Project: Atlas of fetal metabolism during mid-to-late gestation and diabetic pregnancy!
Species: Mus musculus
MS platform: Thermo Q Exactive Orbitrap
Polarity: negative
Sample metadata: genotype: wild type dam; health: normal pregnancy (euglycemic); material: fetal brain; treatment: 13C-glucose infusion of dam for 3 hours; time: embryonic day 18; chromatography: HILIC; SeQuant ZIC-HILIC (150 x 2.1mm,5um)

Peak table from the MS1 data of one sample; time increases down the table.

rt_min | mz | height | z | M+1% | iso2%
17.21 | 756.5587 | 2.3e4 | - | - | -
17.21 | 154.9348 | 2.3e4 | - | - | -
17.21 | 182.9798 | 2.0e4 | - | - | -
17.27 | 182.8993 | 6.7e4 | - | - | -
17.27 | 72.9752 | 5.2e4 | - | - | -
17.27 | 582.6910 | 3.8e4 | - | - | -
17.27 | 740.5844 | 2.3e4 | - | - | -
17.27 | 840.5400 | 2.1e4 | - | - | -
17.27 | 878.4971 | 2.1e4 | - | - | -
17.27 | 611.6914 | 1.9e4 | - | - | -
17.27 | 489.7544 | 1.7e4 | - | - | -
17.27 | 681.6465 | 1.7e4 | - | - | -
17.33 | 116.9719 | 1.3e5 | - | - | -
17.33 | 116.9458 | 6.5e4 | - | - | -
17.33 | 160.8952 | 4.8e4 | - | - | -
17.33 | 160.9695 | 4.7e4 | - | - | -
17.33 | 686.6544 | 2.1e4 | - | - | -
17.33 | 504.7549 | 1.9e4 | - | - | -
17.33 | 526.7621 | 1.8e4 | - | - | -
17.33 | 802.5846 | 1.7e4 | - | - | -
17.33 | 544.7349 | 1.2e4 | - | - | -
17.39 | 648.7000 | 1.5e4 | - | - | -
17.39 | 824.5657 | 1.4e4 | - | - | -
17.39 | 492.7576 | 1.4e4 | - | - | -
17.45 | 182.9559 | 7.5e4 | - | - | -
17.45 | 512.7336 | 1.2e4 | - | - | -
17.45 | 562.7118 | 1.0e4 | - | - | -
17.51 | 116.9759 | 2.3e4 | - | - | -
17.51 | 584.6896 | 1.4e4 | - | - | -
17.51 | 522.7252 | 1.2e4 | - | - | -
17.57 | 518.7349 | 1.4e4 | - | - | -
17.62 | 160.9716 | 2.3e4 | - | - | -
17.62 | 614.6379 | 1.3e4 | - | - | -
17.62 | 492.7419 | 1.3e4 | - | - | -
17.68 | 396.7951 | 1.8e4 | - | - | -
17.68 | 125.9585 | 1.7e4 | - | - | -
17.74 | 182.9904 | 7.9e4 | - | - | -
17.74 | 182.9547 | 7.1e4 | - | - | -
17.74 | 340.8291 | 2.9e4 | - | - | -
17.74 | 392.7735 | 2.0e4 | - | - | -
